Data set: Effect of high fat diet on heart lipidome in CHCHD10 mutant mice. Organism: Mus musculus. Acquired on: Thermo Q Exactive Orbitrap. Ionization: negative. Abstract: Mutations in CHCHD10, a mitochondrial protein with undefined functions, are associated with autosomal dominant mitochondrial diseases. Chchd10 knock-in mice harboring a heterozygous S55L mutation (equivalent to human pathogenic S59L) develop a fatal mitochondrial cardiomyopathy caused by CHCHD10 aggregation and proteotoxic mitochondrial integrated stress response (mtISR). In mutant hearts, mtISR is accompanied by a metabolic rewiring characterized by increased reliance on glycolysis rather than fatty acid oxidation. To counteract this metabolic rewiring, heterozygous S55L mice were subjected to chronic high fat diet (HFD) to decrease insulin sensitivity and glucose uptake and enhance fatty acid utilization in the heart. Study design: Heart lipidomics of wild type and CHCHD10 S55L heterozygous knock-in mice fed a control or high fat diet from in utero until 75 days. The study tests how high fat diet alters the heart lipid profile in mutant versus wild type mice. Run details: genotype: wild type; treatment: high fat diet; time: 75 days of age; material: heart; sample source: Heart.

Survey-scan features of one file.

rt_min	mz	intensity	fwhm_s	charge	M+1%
21.37	602.893	1.9e5	20	1	43
21.37	633.886	1.5e5	21	-	-
21.37	891.587	1.5e5	11	1	43
21.37	265.148	1.4e5	17	-	-
21.37	717.601	1.3e5	8	1	34
21.37	632.887	1.2e5	21	-	-
21.37	627.533	1.2e5	12	-	-
21.37	754.359	1.1e5	8	1	47
21.37	610.542	1.0e5	12	-	-
21.37	601.896	8.8e4	23	-	-
21.37	600.898	8.4e4	15	-	-
21.37	769.354	8.3e4	5	-	-
21.37	271.055	7.5e4	24	-	-
21.37	706.529	6.7e4	5	-	-
21.37	898.598	6.6e4	11	1	67
21.37	811.626	6.3e4	8	1	52
21.37	570.902	6.0e4	18	-	-
21.37	679.510	5.9e4	5	-	-
21.37	768.593	5.4e4	14	1	53
21.37	683.531	5.3e4	8	-	-
21.37	726.629	5.2e4	10	-	-
21.39	874.597	3.0e5	10	1	58
21.39	312.172	1.4e5	99	-	-
21.39	893.669	1.1e5	7	1	67
21.39	942.585	8.3e4	10	1	51
21.41	820.647	4.4e5	11	1	47
21.41	962.690	7.3e4	7	-	-
21.41	713.607	5.0e4	7	1	52
21.43	780.374	1.0e5	10	1	52
21.49	687.590	7.7e4	19	-	-
21.51	1139.753	1.7e5	9	1	72
21.51	893.603	7.6e4	8	-	-
21.53	752.551	3.6e5	9	1	51
21.53	1191.783	3.2e5	16	1	69
21.53	717.433	2.7e5	8	1	42
21.53	1466.975	2.2e5	63	1	32
21.53	755.407	1.8e5	8	1	36
21.53	753.410	1.6e5	8	1	44
21.53	1165.768	1.6e5	23	1	67
21.53	904.745	1.3e5	8	1	59
21.53	918.761	1.2e5	8	1	55
21.53	876.614	1.1e5	9	1	44
21.53	1173.774	9.4e4	15	1	79
21.53	932.776	8.2e4	8	1	56
21.53	1031.733	7.5e4	9	1	96
21.53	886.751	6.9e4	8	-	-
21.53	786.604	6.1e4	11	-	-
21.53	1100.771	5.8e4	7	-	-
21.53	1491.990	5.6e4	22	-	-
21.55	1018.743	2.6e5	8	1	80
21.55	737.490	1.9e5	9	1	45
21.55	779.652	1.7e5	9	1	47
21.55	727.462	8.1e4	11	1	69
21.55	1222.120	7.0e4	6	1	91
21.57	1000.736	9.4e4	7	-	-
21.57	836.618	7.1e4	8	-	-
21.57	254.065	6.7e4	88	-	-
21.57	739.573	5.2e4	6	-	-
21.57	872.676	5.1e4	13	-	-
21.59	1217.798	1.6e5	24	1	65
21.59	790.634	8.6e4	11	1	40
21.59	644.596	8.4e4	11	1	38
21.59	670.600	7.7e4	15	1	57
21.61	888.671	3.9e5	13	1	56
21.61	824.581	2.1e5	11	1	52
21.61	1033.749	2.1e5	15	-	-
21.61	841.571	1.6e5	9	1	51
21.61	815.554	1.1e5	9	1	53
21.61	759.599	1.0e5	8	-	-
21.61	830.593	8.0e4	56	-	-
21.61	622.579	6.3e4	8	-	-
21.61	879.645	5.7e4	8	-	-
21.61	892.569	5.4e4	9	-	-
21.63	885.708	2.9e5	8	1	51
21.63	798.564	2.1e5	7	1	41
21.63	938.687	1.5e5	9	1	45
21.63	743.448	8.8e4	8	-	-
21.63	1026.754	8.8e4	12	1	84
21.63	744.451	6.9e4	6	1	73
21.63	830.674	5.9e4	6	-	-
21.63	819.588	5.7e4	9	-	-
21.63	930.761	5.6e4	5	-	-
21.63	956.660	5.5e4	12	1	59
21.65	763.508	7.8e4	11	1	61
21.65	905.661	5.4e4	13	-	-
21.65	902.697	5.1e4	11	-	-
21.67	618.582	2.0e5	9	1	59
21.67	1034.753	1.4e5	18	1	41
21.67	864.665	8.5e4	9	1	38
21.67	848.695	8.5e4	11	-	-
21.67	891.686	8.5e4	9	1	72
21.67	805.670	7.3e4	9	1	63
21.67	778.614	7.2e4	11	1	50
21.67	910.662	5.5e4	8	-	-
21.67	1075.721	5.4e4	9	-	-
21.67	818.628	5.0e4	11	1	76
21.69	1007.733	6.7e5	9	1	66
21.69	995.667	5.0e5	12	1	59
21.69	842.674	4.3e5	8	1	41
21.69	799.666	4.0e5	9	1	49
21.69	872.640	2.9e5	11	1	53
21.69	874.701	2.7e5	9	1	62
21.69	911.661	1.3e5	9	1	42
21.69	1002.628	1.1e5	12	1	34
21.69	1080.644	9.3e4	13	1	60
21.69	1463.961	6.9e4	18	1	86
21.71	917.651	2.7e5	12	1	49
21.71	1012.657	2.4e5	13	1	58
21.71	1063.656	1.4e5	12	1	63
21.71	860.627	5.1e4	7	-	-
21.73	944.669	6.6e5	11	1	54
21.73	749.589	6.0e5	9	1	58
21.73	961.660	2.7e5	13	1	52
21.73	934.641	1.8e5	12	1	42
21.73	1000.773	1.1e5	11	1	71
21.73	989.651	9.6e4	11	1	60
21.73	1046.634	8.1e4	12	1	71
21.73	1029.647	7.8e4	12	1	56
21.73	1076.772	6.0e4	8	1	70
21.73	214.926	5.9e4	11	-	-
21.73	973.673	5.4e4	8	1	81
21.75	758.607	6.6e5	12	1	45
21.75	782.608	3.5e5	20	1	47
21.75	943.652	1.5e5	9	-	-
21.75	985.638	9.1e4	13	1	67
21.75	1011.640	7.2e4	11	-	-
21.77	826.595	6.5e4	11	1	48
21.79	914.689	2.3e5	8	1	51
21.79	1052.771	2.0e5	10	1	73
21.83	727.622	5.2e5	10	1	46
21.83	872.685	1.6e5	8	1	49
21.83	700.603	1.5e5	10	-	-
21.83	826.636	1.1e5	10	1	43
21.85	710.632	5.4e5	10	1	47
21.85	1057.750	2.3e5	8	1	67
21.89	640.590	3.4e5	8	1	45
21.89	657.581	2.8e5	8	1	47
21.89	784.624	1.2e5	13	1	44
21.89	765.626	6.2e4	11	-	-
21.91	701.606	5.3e5	12	1	42
21.91	800.620	2.9e5	10	1	47
21.91	850.635	2.2e5	8	1	49
21.91	771.641	9.8e4	10	1	53
21.93	674.587	1.6e5	11	1	45
21.95	684.616	5.2e5	11	1	44
21.95	720.577	1.9e5	8	1	50
21.95	704.622	1.1e5	10	1	43
21.95	606.582	1.1e5	8	1	43
21.95	721.612	8.9e4	10	1	45
21.95	1083.766	8.6e4	11	1	81
21.95	766.569	7.9e4	7	1	60
21.95	985.748	7.2e4	10	-	-
21.95	731.449	6.8e4	7	1	51
21.97	494.107	1.1e5	32	-	-
22.01	873.679	2.6e5	8	1	54
22.01	862.711	1.9e5	10	-	-
22.01	846.659	1.8e5	7	1	55
22.01	746.594	1.4e5	8	1	51
22.01	924.677	9.7e4	8	1	65
22.01	632.597	7.1e4	8	-	-
22.03	941.700	7.2e4	11	1	57
22.05	873.710	4.8e5	12	1	51
22.05	627.562	3.5e5	8	1	37
22.05	705.578	8.7e4	7	1	53
22.05	1149.798	5.9e4	13	1	76
22.07	492.110	1.0e5	31	-	-
22.07	1591.968	9.1e4	10	1	100
22.07	630.564	7.6e4	11	-	-
22.11	983.735	1.8e5	10	1	64
22.11	1094.727	1.6e5	10	1	63
22.11	1077.737	1.5e5	10	1	67
22.11	1123.782	7.7e4	11	1	78
22.11	1391.902	7.4e4	14	1	93
22.11	379.157	6.5e4	87	-	-
22.11	754.658	5.3e4	13	1	66
22.13	1059.764	7.5e4	32	1	75
22.15	1028.771	3.8e5	8	1	67
22.15	782.390	1.1e5	7	1	48
22.15	396.147	9.8e4	35	1	19
22.15	848.681	8.3e4	8	-	-
22.15	600.897	8.1e4	21	-	-
22.15	797.385	8.0e4	6	1	45
22.15	424.178	7.1e4	37	-	-
22.15	741.638	5.1e4	8	-	-
22.15	758.371	5.1e4	5	-	-
22.17	634.882	2.8e5	24	1	47
22.17	1054.786	1.9e5	10	1	75
22.17	633.886	1.6e5	24	-	-
22.17	410.162	9.9e4	36	1	23
22.17	972.807	6.8e4	18	1	80
22.17	1193.800	6.5e4	10	1	76
22.17	1103.752	6.2e4	13	1	86
22.19	1035.765	6.8e5	11	1	70
22.19	771.480	1.8e5	11	1	53
22.19	806.599	1.2e5	13	1	68
22.19	809.455	1.0e5	7	1	36
22.19	807.458	8.8e4	7	1	49
22.19	833.701	7.7e4	6	1	49
22.19	601.897	6.9e4	24	-	-
22.19	1120.743	6.8e4	9	1	65
22.19	393.172	6.7e4	85	-	-
22.19	407.188	6.4e4	29	-	-
22.19	814.633	5.1e4	7	1	57
22.21	784.623	2.8e5	11	1	47
22.21	715.621	2.3e5	11	1	46
22.21	646.613	2.3e5	12	1	44
22.21	958.791	8.6e4	13	-	-
22.21	745.633	7.8e4	17	1	56
22.21	603.893	7.7e4	21	-	-
22.23	698.631	2.5e5	9	1	52
22.23	654.604	5.6e4	9	1	47
22.25	890.687	2.1e5	11	1	66
22.25	745.464	1.5e5	9	1	58
22.25	781.441	1.2e5	7	1	45
22.25	688.603	8.1e4	11	1	48
22.25	907.677	7.3e4	11	-	-
22.25	1389.884	5.9e4	9	1	86
22.27	1367.903	2.7e5	9	1	107
22.27	807.684	1.9e5	8	1	50
22.27	916.702	1.6e5	9	1	66
22.27	248.922	6.3e4	43	-	-
22.27	1085.780	6.0e4	12	1	66
22.27	728.642	5.7e4	12	-	-
22.27	846.680	5.5e4	12	-	-
22.29	1004.770	3.2e5	7	1	62
22.29	760.609	3.1e5	12	1	44
22.29	932.776	3.0e5	7	1	51
22.29	780.582	2.7e5	8	1	44
22.29	946.791	2.5e5	7	1	79
22.29	758.607	2.3e5	8	1	43
22.29	326.188	1.8e5	53	-	-
22.29	602.892	1.7e5	23	-	-
22.29	960.806	1.6e5	7	1	69
22.29	632.887	1.5e5	24	-	-
22.29	765.521	1.4e5	8	-	-
22.29	636.879	1.2e5	23	1	32
22.29	624.594	1.1e5	7	1	33
22.29	1515.928	1.0e5	8	1	86
22.29	761.527	9.2e4	5	-	-
22.29	918.760	9.2e4	7	1	84
22.29	959.796	8.5e4	11	-	-
22.29	1417.916	8.5e4	13	1	99
22.29	718.576	7.7e4	6	-	-
22.29	771.982	7.5e4	5	-	-
22.29	377.273	6.8e4	88	-	-
22.29	914.782	6.3e4	6	-	-
22.29	718.638	6.3e4	9	-	-
22.29	748.403	5.5e4	5	-	-
22.29	1062.783	5.1e4	15	-	-
22.29	1278.183	5.1e4	6	-	-
22.29	798.482	5.1e4	5	-	-
22.31	887.723	2.6e5	8	1	77
22.31	1030.785	1.5e5	15	1	91
22.31	786.637	1.3e5	11	1	71
22.31	650.610	7.5e4	8	-	-
22.31	904.712	6.0e4	8	1	62
22.31	1581.921	6.0e4	7	1	60
22.31	298.157	5.1e4	81	-	-
22.34	1415.899	6.2e4	8	1	86
22.34	1593.979	6.1e4	9	1	80
22.36	1393.917	4.1e5	12	1	93
22.36	1569.977	1.7e5	11	1	87
22.38	1419.933	4.5e5	13	1	78
22.38	1541.948	1.4e5	6	1	92
22.38	1491.927	1.3e5	7	1	83
22.38	1552.909	9.5e4	5	1	80
22.38	1530.926	8.9e4	7	1	95
22.38	1441.912	6.8e4	7	1	79
22.38	1061.779	5.8e4	26	-	-
22.38	980.770	5.4e4	7	1	59
22.40	1467.928	5.4e5	7	1	93
22.40	1012.770	3.7e5	14	1	53
22.40	1443.934	2.5e5	8	1	86
22.40	738.662	7.9e4	9	1	55
22.42	828.649	1.8e5	8	1	60
22.42	793.657	6.8e4	6	1	37
22.44	985.748	4.4e5	8	1	64
22.44	695.639	3.0e5	8	1	36
22.44	1533.919	1.8e5	8	1	98
22.44	1580.935	1.8e5	9	1	74
22.44	726.560	1.7e5	9	1	51
22.44	1585.934	1.4e5	9	1	65
22.44	236.105	1.3e5	27	-	-
22.44	1579.910	6.8e4	8	-	-
22.44	789.771	6.5e4	13	1	60
22.44	696.992	5.6e4	25	-	-
22.46	706.635	4.1e5	11	1	52
22.46	747.479	3.7e5	9	2	108
22.46	374.245	1.5e5	9	-	-
22.46	1496.219	1.3e5	8	-	-
22.46	373.995	1.3e5	9	2	51
22.46	723.626	1.0e5	9	1	55
22.46	299.259	7.0e4	62	-	-
22.46	1594.883	6.8e4	8	1	104
22.48	729.637	1.8e5	8	1	41
22.48	1028.770	1.1e5	9	1	84
22.48	297.244	5.8e4	56	-	-
22.48	451.292	5.3e4	15	-	-
22.50	712.647	5.9e5	8	1	52
22.50	669.624	4.2e5	8	1	24
22.50	1037.779	3.0e5	11	1	74
22.50	1433.950	2.7e5	10	1	83
22.50	1495.809	1.9e5	8	-	-
22.50	1151.812	1.3e5	8	1	66
22.50	817.650	8.1e4	5	1	43
22.50	879.458	7.0e4	8	-	-
22.52	670.591	5.0e5	7	1	46
22.52	1011.764	4.4e5	13	-	-
22.52	763.603	2.1e5	7	1	50
22.52	634.612	1.9e5	8	1	48
22.52	759.760	1.8e5	9	1	63
22.52	1369.918	1.5e5	7	1	79
22.52	748.607	1.1e5	6	1	49
22.52	946.789	8.5e4	6	-	-
22.52	974.822	5.4e4	6	-	-
22.54	1493.943	3.9e5	5	1	100
22.54	1056.800	1.6e5	7	1	104
22.54	1484.971	7.9e4	5	-	-
22.54	988.773	7.3e4	5	-	-
22.56	1571.993	1.5e5	7	1	105
22.56	474.286	5.7e4	15	-	-
22.58	735.479	1.6e5	7	2	73
22.58	221.154	1.1e5	23	-	-
22.58	710.471	7.4e4	9	-	-
22.58	875.845	7.0e4	7	-	-
22.58	271.228	6.2e4	18	-	-
22.58	497.167	6.0e4	25	-	-
22.58	482.335	5.7e4	7	-	-
22.58	632.938	5.0e4	50	-	-
22.60	609.557	2.4e5	7	-	-
22.62	361.994	6.3e5	9	-	-
22.62	362.245	6.2e5	9	-	-
22.62	1448.259	2.9e5	9	-	-
22.62	362.119	1.8e5	9	-	-
22.62	1447.507	1.7e5	8	-	-
22.62	1485.914	1.7e5	10	1	97
22.62	361.872	8.5e4	8	2	71
22.62	361.742	6.4e4	6	-	-
22.64	1447.720	5.3e5	10	2	101
22.64	1432.937	1.5e5	12	-	-
22.64	1546.879	1.3e5	9	1	93
22.64	1350.843	1.3e5	7	-	-
22.64	831.659	1.2e5	12	-	-
22.66	1165.988	1.8e5	39	-	-
22.66	1475.419	1.2e5	8	-	-
22.66	1032.802	8.5e4	9	-	-
22.68	748.486	3.4e5	12	2	70
22.68	1447.555	1.8e5	12	-	-
22.68	1449.436	1.6e5	7	-	-
22.68	1390.881	1.3e5	7	-	-
22.68	1418.923	1.3e5	14	-	-
22.68	1450.264	1.2e5	8	-	-
22.68	1531.922	1.0e5	13	-	-
22.70	736.487	6.4e5	8	2	109
22.70	1487.922	1.0e5	17	-	-
22.70	775.550	8.2e4	8	-	-
22.70	505.332	8.1e4	14	-	-
22.70	726.660	7.9e4	7	-	-
22.72	682.635	2.1e5	7	1	46
22.72	849.469	1.8e5	8	1	34
22.72	1409.955	1.0e5	7	1	101
22.72	1119.195	7.0e4	6	-	-
22.73	857.473	8.0e4	12	1	78
22.73	698.612	8.0e4	8	-	-
22.73	368.749	7.1e4	7	-	-
22.75	684.607	2.9e5	8	1	49
22.75	648.627	2.8e5	8	1	59
22.75	1550.002	2.2e5	10	-	-
22.75	720.652	1.3e5	10	1	61
22.75	1040.800	1.2e5	9	1	65
22.75	695.466	9.0e4	14	-	-
22.75	368.498	7.5e4	8	-	-
22.75	523.330	5.8e4	5	-	-
22.77	652.625	2.0e5	8	-	-
22.77	831.817	1.2e5	10	1	66
22.77	481.332	1.2e5	23	-	-
22.77	678.641	9.9e4	8	1	50
22.77	1464.979	6.6e4	8	-	-
22.79	1461.978	3.8e5	10	1	94
22.79	1013.778	3.7e5	7	1	61
22.79	653.628	1.5e5	6	-	-
22.79	1400.956	1.3e5	7	-	-
22.79	1371.930	8.0e4	8	1	77
22.79	635.881	5.7e4	9	-	-
22.81	1551.013	1.4e5	12	-	-
22.81	581.526	1.3e5	21	-	-
22.81	821.564	7.5e4	15	1	67
22.81	1533.936	5.7e4	12	-	-
22.81	845.832	5.3e4	5	-	-
22.83	362.498	3.0e5	10	2	33
22.83	1449.735	2.5e5	14	2	112
22.83	1039.793	1.8e5	10	-	-
22.83	1451.438	1.3e5	12	1	72
22.83	1451.743	9.0e4	9	2	142
22.83	362.623	8.3e4	8	-	-
22.83	1512.999	7.3e4	8	-	-
22.83	1448.569	6.3e4	12	-	-
22.85	1455.971	5.6e5	9	1	93
22.85	1451.132	4.3e5	12	1	47
22.85	1481.979	3.8e5	10	1	84
